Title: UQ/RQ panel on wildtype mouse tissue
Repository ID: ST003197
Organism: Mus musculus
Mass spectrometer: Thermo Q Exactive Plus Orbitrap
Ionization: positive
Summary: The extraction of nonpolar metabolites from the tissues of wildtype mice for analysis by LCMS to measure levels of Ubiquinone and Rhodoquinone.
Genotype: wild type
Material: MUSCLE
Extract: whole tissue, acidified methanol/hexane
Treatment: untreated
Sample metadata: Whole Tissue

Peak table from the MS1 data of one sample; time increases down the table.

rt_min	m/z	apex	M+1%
8.95	824.668	2.0e4	-
8.95	661.444	2.0e4	-
8.95	831.639	1.9e4	-
8.96	900.689	2.0e4	-
8.96	811.580	4.3e4	-
8.96	677.482	3.1e4	-
8.96	843.697	3.1e4	54
8.96	829.616	2.8e4	-
8.96	955.737	2.3e4	-
8.96	761.582	2.0e4	-
8.96	783.615	2.8e4	-
8.96	735.522	2.0e4	-
8.96	947.737	3.3e4	-
8.97	737.550	2.3e4	-
8.98	751.520	2.0e4	-
8.98	785.579	4.2e4	-
8.98	952.706	3.1e4	-
8.98	655.490	2.9e4	-
8.98	649.451	4.4e4	-
8.98	605.413	3.8e4	-
8.98	864.631	3.6e4	-
8.98	803.604	3.5e4	-
8.98	955.723	3.4e4	-
8.98	814.645	3.2e4	81
8.98	944.721	3.1e4	-
8.98	959.713	3.1e4	-
8.98	950.682	2.6e4	-
8.98	797.647	2.5e4	-
8.98	655.382	2.5e4	41
8.98	648.470	2.5e4	-
8.98	699.397	2.2e4	-
8.98	761.575	2.1e4	-
8.98	968.714	2.0e4	-
8.98	721.495	2.0e4	-
8.98	635.446	2.0e4	-
8.98	877.623	2.0e4	-
8.98	603.450	2.0e4	-
8.98	661.444	1.9e4	-
8.98	849.621	2.0e4	-
8.99	813.612	4.8e4	-
8.99	928.713	4.6e4	-
8.99	840.687	3.7e4	-
8.99	747.527	3.5e4	-
8.99	837.589	3.4e4	-
8.99	901.685	3.4e4	-
8.99	797.624	2.9e4	-
8.99	880.636	2.9e4	-
8.99	829.620	2.8e4	-
8.99	793.570	2.7e4	-
8.99	861.623	2.7e4	-
8.99	948.710	2.7e4	-
8.99	727.460	2.6e4	27
8.99	830.633	2.5e4	-
8.99	798.670	2.3e4	-
8.99	853.721	2.2e4	-
8.99	753.498	2.2e4	-
8.99	643.370	2.1e4	-
8.99	650.445	2.0e4	-
8.99	816.654	1.9e4	-
8.99	802.602	3.6e4	-
8.99	837.595	3.5e4	-
8.99	677.475	3.4e4	-
8.99	843.722	3.2e4	59
8.99	825.578	2.8e4	-
8.99	879.756	2.5e4	-
8.99	651.456	2.2e4	-
8.99	877.736	2.1e4	-
8.99	666.640	2.0e4	40
8.99	972.747	1.9e4	-
9.00	671.463	2.9e4	-
9.00	833.596	2.4e4	-
9.00	851.600	2.1e4	-
9.00	809.563	2.1e4	-
9.01	840.679	4.1e4	-
9.01	903.643	3.6e4	-
9.01	947.705	3.4e4	-
9.01	675.497	3.3e4	-
9.01	605.409	3.2e4	-
9.01	671.470	3.1e4	-
9.01	961.720	3.0e4	-
9.01	655.387	2.6e4	-
9.01	877.750	2.3e4	81
9.01	964.731	2.2e4	-
9.01	828.623	2.1e4	-
9.01	874.781	2.1e4	-
9.01	733.553	1.9e4	-
9.01	849.608	2.3e4	-
9.01	969.717	2.6e4	-
9.02	814.638	2.9e4	-
9.02	649.444	3.6e4	-
9.02	797.638	3.4e4	-
9.02	888.762	3.0e4	-
9.02	963.716	3.0e4	-
9.02	786.592	2.8e4	-
9.02	658.516	2.8e4	-
9.02	707.479	2.5e4	-
9.02	674.505	2.4e4	-
9.02	836.574	2.4e4	-
9.02	874.806	2.2e4	-
9.02	789.599	2.1e4	-
9.02	651.446	2.1e4	-
9.02	844.706	2.0e4	-
9.02	968.715	2.0e4	-
9.02	672.516	1.9e4	-
9.03	880.753	2.2e4	-
9.03	843.720	3.0e4	-
9.03	771.623	2.6e4	-
9.03	904.651	2.2e4	-
9.03	675.509	2.1e4	-
9.03	970.723	2.0e4	-
9.04	777.575	2.0e4	-
9.04	686.393	3.6e4	-
9.04	947.733	3.3e4	-
9.04	901.689	3.1e4	-
9.04	930.678	2.7e4	-
9.04	967.690	2.6e4	-
9.04	825.597	2.5e4	-
9.04	659.514	2.3e4	-
9.04	815.657	2.3e4	-
9.04	795.615	2.0e4	-
9.05	880.640	2.5e4	-
9.05	798.664	2.1e4	-
9.05	877.738	1.9e4	-
9.05	616.625	3.2e4	-
9.05	789.581	2.2e4	-
9.05	688.522	2.1e4	-
9.05	691.499	2.1e4	-
9.05	721.501	2.0e4	-
9.06	783.616	2.8e4	-
9.06	648.479	2.7e4	-
9.06	781.606	2.4e4	-
9.06	757.592	4.6e4	-
9.06	947.712	3.9e4	-
9.06	814.647	3.6e4	-
9.06	829.632	3.1e4	65
9.06	961.722	2.9e4	-
9.06	821.607	2.7e4	-
9.06	777.569	2.2e4	-
9.06	846.620	2.2e4	-
9.06	753.500	2.2e4	-
9.06	630.785	2.1e4	-
9.06	761.570	2.0e4	-
9.07	649.452	4.0e4	-
9.07	942.729	3.8e4	-
9.07	639.423	3.6e4	-
9.07	605.413	3.5e4	-
9.07	843.695	3.4e4	-
9.07	645.456	3.2e4	55
9.07	815.637	3.1e4	-
9.07	880.615	3.0e4	-
9.07	769.607	2.8e4	-
9.07	957.706	2.8e4	-
9.07	825.575	2.6e4	-
9.07	810.554	2.3e4	-
9.07	812.624	2.2e4	-
9.07	748.541	2.2e4	-
9.07	838.617	2.2e4	-
9.07	825.594	2.9e4	62
9.07	977.697	2.0e4	-
9.07	659.531	2.8e4	-
9.07	849.625	2.1e4	-
9.07	903.638	4.2e4	-
9.07	861.614	3.1e4	53
9.07	655.483	2.8e4	-
9.07	902.693	2.5e4	-
9.07	800.578	2.4e4	-
9.07	737.540	2.3e4	-
9.07	836.575	2.2e4	-
9.07	971.739	2.1e4	-
9.07	964.730	2.1e4	-
9.07	784.615	2.0e4	-
9.07	962.728	2.0e4	-
9.08	967.704	3.1e4	-
9.08	823.632	2.2e4	-
9.08	672.519	2.1e4	-
9.08	904.653	2.0e4	-
9.08	853.613	2.2e4	-
9.08	948.723	2.2e4	-
9.08	877.750	2.2e4	-
9.08	761.580	2.1e4	-
9.08	795.629	1.9e4	-
9.09	723.504	2.2e4	-
9.10	788.599	2.8e4	-
9.10	854.607	2.0e4	-
9.10	880.637	2.3e4	-
9.10	853.736	1.9e4	-
9.11	888.765	3.0e4	-
9.11	967.692	2.8e4	-
9.11	639.409	2.6e4	49
9.11	900.777	2.3e4	-
9.11	899.731	4.8e4	-
9.11	903.641	4.0e4	-
9.11	811.586	3.7e4	-
9.11	671.473	3.3e4	-
9.11	890.665	3.3e4	-
9.11	902.689	3.0e4	-
9.11	675.498	2.9e4	-
9.11	793.566	2.6e4	-
9.11	971.730	2.3e4	-
9.11	786.593	2.2e4	-
9.11	777.573	2.1e4	-
9.11	798.668	2.8e4	-
9.11	821.610	2.5e4	-
9.11	851.597	2.4e4	-
9.11	755.556	2.0e4	-
9.11	809.579	2.6e4	-
9.12	672.534	2.4e4	-
9.12	769.597	2.3e4	-
9.12	750.525	1.9e4	-
9.12	737.548	2.5e4	-
9.12	840.670	3.6e4	-
9.12	776.567	3.3e4	-
9.12	950.690	3.2e4	-
9.12	930.674	3.0e4	-
9.12	631.470	2.9e4	-
9.12	800.573	2.9e4	-
9.12	815.654	2.8e4	-
9.12	783.597	2.8e4	-
9.12	758.586	2.6e4	-
9.12	733.552	2.2e4	-
9.12	748.539	2.0e4	-
9.12	792.555	2.0e4	-
9.12	879.751	3.5e4	-
9.12	829.620	3.1e4	-
9.12	954.730	2.8e4	-
9.12	971.748	2.2e4	-
9.12	823.647	2.1e4	-
9.12	703.512	1.9e4	-
9.13	648.472	3.3e4	-
9.13	755.573	2.2e4	-
9.13	655.483	2.4e4	-
9.14	903.665	3.5e4	-
9.14	950.681	3.2e4	-
9.14	961.727	3.1e4	-
9.14	645.446	2.7e4	-
9.14	821.614	2.4e4	-
9.14	623.375	2.2e4	-
9.14	681.492	2.9e4	-
9.14	655.491	2.3e4	-
9.14	838.605	2.3e4	-
9.14	784.613	2.3e4	-
9.14	930.688	2.2e4	-
9.14	758.581	2.0e4	-
9.14	629.617	1.9e4	-
9.14	877.754	2.3e4	-
9.14	888.750	3.0e4	-
9.15	747.533	2.7e4	-
9.15	948.711	2.1e4	-
9.16	800.583	2.1e4	-
9.16	633.443	1.9e4	-
9.16	878.747	1.9e4	-
9.16	903.645	4.1e4	-
9.16	947.709	3.8e4	-
9.16	901.675	3.7e4	-
9.16	967.711	3.2e4	-
9.16	843.720	3.1e4	-
9.16	644.493	2.6e4	-
9.16	793.571	2.6e4	-
9.17	629.479	4.7e4	41
9.17	845.616	4.7e4	67
9.17	837.591	4.6e4	-
9.17	619.438	4.6e4	-
9.17	791.546	4.4e4	-
9.17	814.641	4.4e4	-
9.17	645.448	4.4e4	-
9.17	759.576	4.3e4	70
9.17	776.571	4.3e4	57
9.17	811.584	4.2e4	-
9.17	747.525	4.2e4	-
9.17	671.474	4.1e4	-
9.17	952.712	4.0e4	-
9.17	785.582	4.0e4	-
9.17	944.722	3.9e4	-
9.17	965.717	3.9e4	-
9.17	677.479	3.9e4	-
9.17	820.602	3.8e4	-
9.17	961.721	3.8e4	71
9.17	803.605	3.8e4	-
9.17	967.685	3.7e4	-
9.17	796.658	3.6e4	-
9.17	616.626	3.5e4	-
9.17	755.566	3.3e4	-
9.17	758.587	3.2e4	-
9.17	800.572	3.2e4	-
9.17	861.613	3.2e4	-
9.17	877.620	3.1e4	-
9.17	795.626	3.0e4	-
9.17	793.558	3.0e4	-
9.17	833.597	2.9e4	52
9.17	825.599	2.9e4	-
9.17	836.574	2.8e4	-
9.17	643.370	2.8e4	-
9.17	964.720	2.8e4	-
9.17	809.573	2.8e4	-
9.17	853.721	2.8e4	-
9.17	788.597	2.7e4	-
9.17	838.620	2.6e4	-
9.17	688.529	2.6e4	-
9.17	655.383	2.6e4	-
9.17	972.747	2.6e4	81
9.17	730.555	2.6e4	-
9.17	880.743	2.5e4	-
9.17	873.634	2.5e4	-
9.17	831.624	2.5e4	-
9.17	818.592	2.3e4	-
9.17	789.601	2.3e4	-
9.17	661.443	2.2e4	-
9.17	674.503	2.2e4	-
9.17	824.679	2.2e4	-
9.17	601.612	2.2e4	-
9.17	651.455	2.1e4	-
9.17	622.432	2.1e4	-
9.17	960.726	2.1e4	-
9.17	672.519	2.0e4	-
9.17	772.624	2.0e4	-
9.17	862.605	1.9e4	-
9.17	890.789	1.9e4	-
9.17	687.403	1.9e4	-
9.17	956.731	1.9e4	-
9.17	709.506	4.5e4	31
9.17	673.488	4.1e4	-
9.17	605.412	3.3e4	-
9.17	679.478	3.2e4	-
9.17	969.728	3.1e4	73
9.17	847.628	3.1e4	57
9.17	771.608	2.9e4	-
9.17	900.667	2.9e4	-
9.17	797.648	2.7e4	-
9.17	769.607	2.4e4	-
9.17	830.637	2.2e4	-
9.17	860.692	2.2e4	-
9.17	707.483	2.1e4	-
9.17	828.608	2.0e4	-
9.17	661.460	2.0e4	-
9.17	904.764	2.0e4	-
9.17	958.717	1.9e4	-
9.17	810.549	1.9e4	-
9.18	646.453	2.1e4	-
9.18	785.579	4.4e4	-
9.18	649.451	4.1e4	-
9.18	658.510	3.2e4	-
9.18	877.755	2.8e4	-
9.18	655.484	2.7e4	-
9.18	796.536	2.3e4	-
9.18	792.551	2.0e4	-
9.18	753.513	2.2e4	-
9.18	874.782	2.3e4	-
9.18	723.501	2.0e4	-
9.19	827.601	3.4e4	-
9.19	683.442	2.9e4	-
9.19	874.807	2.5e4	-
9.19	702.415	2.5e4	-
9.19	605.529	2.2e4	-
9.19	631.560	2.1e4	-
9.19	629.608	1.9e4	-
9.19	643.356	2.4e4	-
9.19	942.729	3.9e4	-
9.19	856.650	3.6e4	-
9.19	879.747	3.5e4	-
9.19	902.682	3.3e4	-
9.19	965.727	3.2e4	56
9.19	963.728	3.2e4	-
9.19	757.597	3.0e4	-
9.19	950.677	2.9e4	-
9.19	971.743	2.4e4	-
9.19	795.615	2.3e4	-
9.19	781.614	1.9e4	-
9.19	970.726	1.9e4	-
9.19	947.725	4.6e4	-
9.19	616.626	3.6e4	-
9.19	967.708	3.6e4	-
9.19	833.440	3.2e4	-
9.19	837.601	3.1e4	-
9.19	955.718	3.1e4	-
9.19	793.575	2.9e4	-
9.19	786.595	2.4e4	-
9.19	849.607	2.3e4	-
9.19	789.607	2.0e4	-
9.20	759.585	2.4e4	-
9.21	903.668	2.7e4	-
9.21	829.624	2.6e4	-
9.21	861.619	2.5e4	63
9.21	769.607	2.3e4	-
9.21	699.413	1.9e4	-
9.21	930.691	2.5e4	-
9.21	737.542	1.9e4	-
9.22	837.589	2.8e4	-
9.22	727.462	2.6e4	-
9.22	947.701	3.4e4	-
9.22	789.585	2.1e4	-
9.22	880.640	2.9e4	-
9.22	679.468	2.3e4	-
9.22	969.731	2.1e4	-
9.23	827.596	2.1e4	-
9.23	879.757	2.3e4	-
9.23	856.657	2.9e4	-
9.23	950.677	2.2e4	-
9.24	605.407	2.5e4	-
9.24	947.719	4.0e4	-
9.24	789.597	2.4e4	-
